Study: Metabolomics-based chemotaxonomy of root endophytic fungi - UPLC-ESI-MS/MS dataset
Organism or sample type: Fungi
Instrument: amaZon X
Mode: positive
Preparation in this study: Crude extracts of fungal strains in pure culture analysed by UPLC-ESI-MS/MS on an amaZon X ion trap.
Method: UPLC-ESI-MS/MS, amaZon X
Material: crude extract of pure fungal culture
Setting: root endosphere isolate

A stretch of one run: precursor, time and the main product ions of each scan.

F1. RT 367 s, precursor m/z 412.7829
126.1706|554, 166.1276|999, 182.0999|355, 183.0843|425, 213.0435|353, 249.1685|296,
252.0222|343, 284.9100|569, 320.6783|383, 357.2104|310, 375.2111|562, 376.2525|298,
393.1285|578, 396.2814|577

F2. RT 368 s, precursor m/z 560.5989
253.1788|40, 366.3179|82, 380.3223|249, 381.2967|56, 398.3178|999, 399.3236|268,
496.0704|45, 532.2664|40, 541.0634|56, 542.2498|174, 543.1485|87, 544.3003|56

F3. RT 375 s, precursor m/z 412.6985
157.0927|253, 267.1800|177, 284.1872|230, 338.0700|199, 354.2290|153, 377.1127|168,
382.1050|188, 392.3157|165, 393.1522|351, 394.2069|345, 395.3275|284, 396.3274|999,
397.2707|301, 410.2795|462

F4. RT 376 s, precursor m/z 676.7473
380.3168|42, 398.3307|945, 399.3228|285, 530.3536|999, 531.3643|318, 532.3733|72

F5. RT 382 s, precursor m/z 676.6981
398.3289|545, 530.3409|999, 531.3541|394, 540.9192|121, 613.1131|111, 630.0945|122,
640.0131|138, 648.1223|491, 649.0810|139, 650.0532|195, 657.1698|165, 658.0199|194,
658.2637|113, 660.1208|123

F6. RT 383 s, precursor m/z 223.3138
137.9592|65, 145.0754|48, 147.1371|156, 161.0883|66, 163.1156|67, 165.1141|386,
175.0842|48, 177.0804|200, 181.0577|369, 183.0092|93, 195.1438|92, 203.1161|553,
204.0515|121, 205.0198|999

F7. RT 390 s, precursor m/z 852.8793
398.3181|179, 399.3335|41, 706.4443|999, 707.3774|445, 708.3970|101

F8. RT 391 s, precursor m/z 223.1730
142.8971|64, 145.0888|169, 161.1052|77, 165.1555|148, 172.9906|74, 175.0808|259,
179.0090|62, 181.1171|444, 184.9620|72, 190.9177|106, 203.1843|489, 204.1160|71,
205.0431|999, 205.9389|85

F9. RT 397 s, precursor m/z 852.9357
398.3379|214, 706.4131|999, 707.4014|455, 708.3657|59

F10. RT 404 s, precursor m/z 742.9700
320.1368|108, 348.0885|187, 579.0426|914, 580.0220|307, 581.0154|613, 714.1232|999,
715.1096|427, 716.1071|593

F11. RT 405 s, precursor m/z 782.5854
591.0641|158, 593.0575|125, 619.0925|54, 647.0555|60, 649.0366|51, 736.1528|98,
738.1008|81, 745.0924|188, 746.1068|198, 747.1389|57, 754.1419|999, 755.1328|359,
756.1298|627, 764.1010|61

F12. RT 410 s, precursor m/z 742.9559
320.1255|110, 348.1308|189, 579.0401|829, 580.0757|308, 581.0443|595, 714.1324|999,
715.1566|410, 716.0827|613

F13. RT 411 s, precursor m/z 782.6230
590.9736|201, 593.0638|85, 647.0841|53, 717.0018|59, 735.9868|62, 745.0745|53,
746.0432|111, 754.0944|999, 755.0992|337, 756.1008|673, 762.2192|82, 763.0924|68,
764.1265|200, 765.1342|70

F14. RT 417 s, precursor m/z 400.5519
147.1147|442, 159.1181|568, 161.1303|431, 173.1526|728, 215.0247|619, 227.0904|436,
273.1785|514, 310.9520|513, 314.9064|383, 331.0978|335, 353.0635|615, 382.2318|811,
383.1654|999, 390.7094|434

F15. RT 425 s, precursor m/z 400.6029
271.1676|261, 272.2621|295, 273.2235|999, 274.1923|323, 275.0633|274, 299.2299|250,
343.9744|324, 353.1130|285, 356.2876|359, 357.2069|326, 363.2031|244, 381.2614|724,
382.2922|298, 383.1307|245

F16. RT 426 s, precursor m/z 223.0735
109.0982|102, 123.1302|136, 147.1059|228, 163.1276|184, 164.1254|107, 175.1243|115,
177.1201|185, 179.1159|251, 181.0428|496, 182.9870|282, 203.1204|999, 204.1200|116,
205.0676|800, 211.9916|244

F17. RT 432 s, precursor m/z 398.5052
126.1179|281, 128.0843|313, 129.0790|273, 144.9886|244, 161.1265|776, 175.1538|241,
197.1158|284, 201.1470|654, 253.2423|421, 271.1644|682, 314.2675|343, 379.1585|313,
382.3037|248, 396.3891|999

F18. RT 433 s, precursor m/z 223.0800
107.1173|127, 115.1158|113, 144.9962|131, 147.0612|121, 150.8971|125, 161.2027|123,
164.9836|406, 175.0221|110, 178.1321|209, 181.0883|714, 183.0870|354, 187.0048|155,
203.1692|845, 204.9932|999

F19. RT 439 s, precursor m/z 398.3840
164.1608|126, 166.0921|115, 379.2552|47, 381.2231|152, 396.3144|999

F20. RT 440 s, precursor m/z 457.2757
421.2683|189, 437.2548|84, 439.2509|999, 440.2444|277

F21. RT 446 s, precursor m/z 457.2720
285.2110|60, 301.1810|160, 303.1101|55, 403.2835|163, 404.2725|91, 419.2398|192,
420.2086|63, 421.2607|693, 422.2721|176, 437.2172|288, 438.2381|215, 439.2604|999,
440.2596|468, 441.2369|96

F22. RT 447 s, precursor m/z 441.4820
281.1110|112, 283.2847|69, 293.1527|96, 297.1234|69, 301.1716|157, 302.2220|72,
387.2195|215, 405.2377|525, 406.2104|130, 411.3026|85, 422.2675|230, 423.2638|999,
424.2373|321, 425.3116|86

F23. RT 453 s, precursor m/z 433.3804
175.1300|65, 199.0662|101, 201.1263|91, 215.1195|69, 217.1301|252, 229.1128|95,
373.1799|90, 387.1574|212, 397.2295|189, 398.2740|69, 403.2135|63, 405.2534|117,
415.2448|999, 416.2570|283

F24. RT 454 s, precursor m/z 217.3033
107.0875|78, 109.1136|72, 121.1016|85, 133.0468|109, 145.0709|65, 147.1784|140,
157.1454|200, 159.1079|439, 161.1112|80, 171.1682|47, 173.1858|53, 175.1300|999,
189.1564|261, 199.1176|564

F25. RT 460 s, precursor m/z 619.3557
281.1349|73, 297.1725|60, 389.2542|117, 407.2817|461, 408.2632|155, 423.2260|64,
425.2681|641, 426.2881|89, 583.2749|528, 584.2639|101, 600.2699|154, 601.2564|999,
602.2263|389, 603.3370|81

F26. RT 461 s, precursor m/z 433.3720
318.0783|127, 343.2151|648, 344.1893|374, 360.1869|127, 387.1964|123, 397.2361|198,
399.2110|125, 402.1409|143, 403.1778|134, 405.2018|189, 413.2638|370, 414.2170|999,
415.2248|934, 416.2564|455

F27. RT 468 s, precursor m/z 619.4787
295.1361|101, 407.2914|290, 423.2279|336, 425.2686|216, 555.1340|115, 565.2633|113,
577.2556|133, 578.0300|104, 583.2518|476, 584.3043|265, 600.2620|400, 601.2467|999,
602.2924|380, 603.2346|251

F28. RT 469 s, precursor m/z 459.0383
277.2314|169, 295.2126|246, 377.2510|110, 388.2715|136, 395.2730|609, 396.3136|209,
405.2348|235, 421.2697|264, 423.2940|525, 424.3753|143, 439.2083|766, 440.2717|431,
441.2540|999, 442.3198|270

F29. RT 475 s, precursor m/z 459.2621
267.1501|129, 285.1852|153, 295.1515|153, 301.1466|152, 333.2017|170, 377.2426|134,
387.2374|131, 405.2408|370, 423.2520|782, 424.2956|190, 439.2495|498, 440.2187|214,
441.2461|999, 442.2590|211

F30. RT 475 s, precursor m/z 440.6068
242.1516|44, 268.1671|42, 270.0068|78, 352.1405|42, 376.2503|123, 386.1113|53,
394.2228|284, 395.1751|87, 403.2855|59, 404.1630|97, 405.2765|58, 421.2595|198,
422.2232|999, 423.2372|454

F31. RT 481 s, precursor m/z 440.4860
215.1260|102, 259.1577|106, 283.1449|165, 296.0879|112, 311.1169|99, 376.1968|92,
393.2247|126, 394.2162|186, 395.2930|138, 403.2569|178, 405.2271|258, 421.2647|536,
422.2437|576, 423.2739|999

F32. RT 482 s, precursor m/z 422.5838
189.0348|170, 243.1211|163, 267.1389|205, 281.1122|358, 283.1096|239, 311.1287|169,
323.1202|148, 363.2393|254, 387.2223|168, 393.2565|210, 403.2533|505, 404.2374|427,
405.2344|999, 406.2345|205

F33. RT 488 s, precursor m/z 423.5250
267.1142|240, 269.0990|304, 281.1370|339, 283.1290|394, 285.1945|300, 295.1648|502,
351.1215|298, 367.2516|258, 369.0593|444, 403.2711|308, 404.2187|454, 405.2155|999,
406.2515|528, 407.2890|332

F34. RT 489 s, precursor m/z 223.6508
109.1052|115, 123.0606|282, 133.0509|80, 151.1158|999, 155.0322|67, 169.0715|42,
179.1593|589, 180.9667|83, 189.1663|215, 197.2486|61, 200.9594|51, 205.0768|298,
206.8370|134, 207.1472|481

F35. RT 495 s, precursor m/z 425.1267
245.1192|105, 283.1328|268, 284.1531|123, 285.1588|999, 286.1458|154, 311.1866|45,
313.1531|132, 323.2047|55, 325.2405|67, 351.2130|141, 389.2373|58, 395.2327|166,
407.2465|460, 408.2683|96

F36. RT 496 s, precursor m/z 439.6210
171.0647|133, 173.1469|120, 265.1620|117, 267.1599|999, 268.1835|147, 277.1141|82,
293.1829|281, 375.1755|86, 385.2179|144, 403.2180|535, 404.2444|134, 421.2458|259,
422.2064|97, 423.2496|91

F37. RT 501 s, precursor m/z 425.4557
271.0468|85, 283.1435|259, 284.1056|156, 285.1328|663, 313.1681|90, 321.2028|86,
323.2694|73, 351.0669|94, 388.1810|148, 389.2490|206, 395.2491|222, 396.1597|105,
406.2016|999, 407.2361|762

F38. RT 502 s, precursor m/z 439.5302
171.0723|94, 267.1432|360, 283.1419|110, 285.1469|124, 293.1912|124, 309.0093|82,
385.2451|126, 395.2209|115, 403.2965|380, 411.2548|104, 420.2374|357, 421.2397|999,
422.1856|108, 423.3369|164

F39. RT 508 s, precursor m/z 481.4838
402.2626|46, 445.3094|608, 446.2874|165, 463.2899|999, 464.2747|258

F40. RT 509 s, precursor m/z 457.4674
267.1281|46, 283.1613|67, 285.1851|62, 299.1349|115, 301.1804|46, 393.2467|153,
403.2085|55, 411.2560|84, 421.2666|312, 422.2570|79, 438.2135|62, 439.2357|999,
440.2450|267, 441.2988|111

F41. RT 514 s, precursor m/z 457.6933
285.2004|64, 299.2057|64, 393.2478|114, 394.2713|52, 395.2677|51, 405.2738|211,
421.2671|220, 422.3486|76, 423.2800|999, 438.3180|62, 439.2891|687, 440.3055|173,
441.2444|892

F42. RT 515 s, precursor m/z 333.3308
105.1402|285, 123.1512|454, 133.1494|999, 147.0970|201, 193.0508|850, 199.0851|141,
205.1056|166, 217.1277|189, 231.0690|198, 259.1398|777, 260.0927|236, 287.1832|180,
313.1343|219, 315.1591|622

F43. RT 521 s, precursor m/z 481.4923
202.9953|142, 319.2466|999, 320.2010|113, 351.2693|54, 352.0989|41, 361.1564|275,
361.3891|44, 391.2964|53, 443.1702|41, 445.2866|83, 462.2519|45, 463.3135|357,
464.2526|113, 465.2345|58

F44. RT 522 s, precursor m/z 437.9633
249.1657|52, 265.1596|55, 267.1683|63, 281.1569|90, 283.1745|141, 285.1520|89,
303.0863|60, 311.1625|85, 385.2044|52, 393.2655|125, 403.2247|219, 419.2568|144,
420.2566|272, 421.2265|999

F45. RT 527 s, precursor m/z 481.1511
239.0411|44, 257.0823|76, 319.2356|65, 347.1190|54, 435.2354|43, 436.0889|46,
445.3054|610, 446.2770|164, 450.2094|61, 461.2657|154, 462.3462|66, 463.2656|999,
464.2623|262

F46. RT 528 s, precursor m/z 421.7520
173.1426|144, 191.0761|154, 265.0976|118, 267.1566|128, 281.0939|95, 283.1847|242,
293.0922|129, 309.1136|92, 311.1715|359, 312.1170|90, 385.1617|150, 393.2854|117,
403.2480|999, 404.2130|193

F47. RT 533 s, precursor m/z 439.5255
191.1125|53, 227.1050|66, 267.1625|72, 281.1562|52, 283.1061|114, 285.1415|173,
393.2016|180, 394.1767|57, 403.2185|221, 404.2549|55, 420.2931|83, 421.2382|999,
422.2330|270, 423.2679|61

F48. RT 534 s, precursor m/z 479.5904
276.0534|42, 283.1320|62, 348.1047|62, 399.2397|41, 419.2462|42, 420.1365|41,
442.1880|121, 443.3325|90, 445.2121|60, 446.1703|43, 460.2927|177, 461.2339|999,
462.1952|298, 463.2880|350

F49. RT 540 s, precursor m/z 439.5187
161.0854|546, 162.1608|56, 279.1870|64, 281.1756|52, 283.1519|125, 285.1520|98,
375.2877|48, 393.2613|473, 394.2197|130, 395.2626|76, 403.2242|130, 421.2370|664,
422.2053|186, 423.2449|999

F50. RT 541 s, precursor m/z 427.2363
173.0847|208, 174.0935|137, 191.1115|63, 225.1665|62, 245.2133|999, 246.1620|80,
283.1305|77, 285.1843|192, 313.1600|99, 327.2578|122, 395.2625|121, 407.2292|304,
408.2136|92, 409.2568|210

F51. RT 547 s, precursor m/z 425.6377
171.1877|179, 199.0876|144, 251.1387|180, 253.2152|173, 267.0876|267, 269.1812|446,
295.1354|212, 297.1873|250, 371.2862|193, 379.2701|282, 389.2632|479, 390.2940|151,
407.2576|999, 408.2476|304

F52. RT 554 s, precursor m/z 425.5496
171.0788|141, 265.1292|135, 267.1544|292, 269.1854|273, 283.1651|310, 285.1646|162,
379.2493|131, 389.2621|432, 390.2475|129, 391.3061|166, 406.2805|129, 407.2619|999,
408.2286|192, 409.2798|996

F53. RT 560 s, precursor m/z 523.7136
319.1570|332, 375.3054|506, 393.2690|345, 411.2829|999, 412.3880|230, 433.2270|248,
445.3077|500, 463.3456|691, 479.2992|449, 480.2733|283, 504.2471|553, 505.1935|920,
506.2083|756, 507.1750|428

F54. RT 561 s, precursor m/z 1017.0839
538.2656|226, 630.2238|416, 762.2807|250, 785.3243|234, 789.3556|383, 790.3879|190,
798.4146|438, 799.3310|331, 948.4865|999, 949.4809|711, 988.5645|779, 989.5433|254,
996.2998|210, 998.1759|227

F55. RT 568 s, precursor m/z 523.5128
244.9618|154, 319.2711|166, 337.2560|874, 338.2686|310, 411.3271|138, 456.9792|196,
461.1277|170, 495.2967|165, 504.2259|999, 505.0600|300, 505.2973|188, 506.1773|260,
507.1803|148, 513.3362|146

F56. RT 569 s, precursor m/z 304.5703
212.2131|999, 213.2631|145, 245.0595|44, 286.1488|111, 287.1587|54

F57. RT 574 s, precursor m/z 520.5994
184.0413|999, 185.0926|59, 502.3064|731, 503.2680|221

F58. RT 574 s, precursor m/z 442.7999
267.1613|121, 269.2220|170, 283.1521|100, 285.2075|163, 383.2328|636, 384.2593|202,
395.2785|474, 396.2699|99, 405.2497|507, 406.2174|143, 423.2681|999, 424.2769|270,
425.2827|396, 426.2862|144

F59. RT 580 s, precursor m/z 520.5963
184.0422|999, 185.0887|60, 502.3032|752, 503.2718|215

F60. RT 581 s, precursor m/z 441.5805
269.1659|284, 283.1694|252, 293.1689|148, 295.1249|165, 313.2050|157, 383.2234|845,
384.2093|197, 387.2838|211, 395.2418|645, 405.2328|774, 407.2435|153, 423.2472|999,
424.2588|225, 425.2854|391
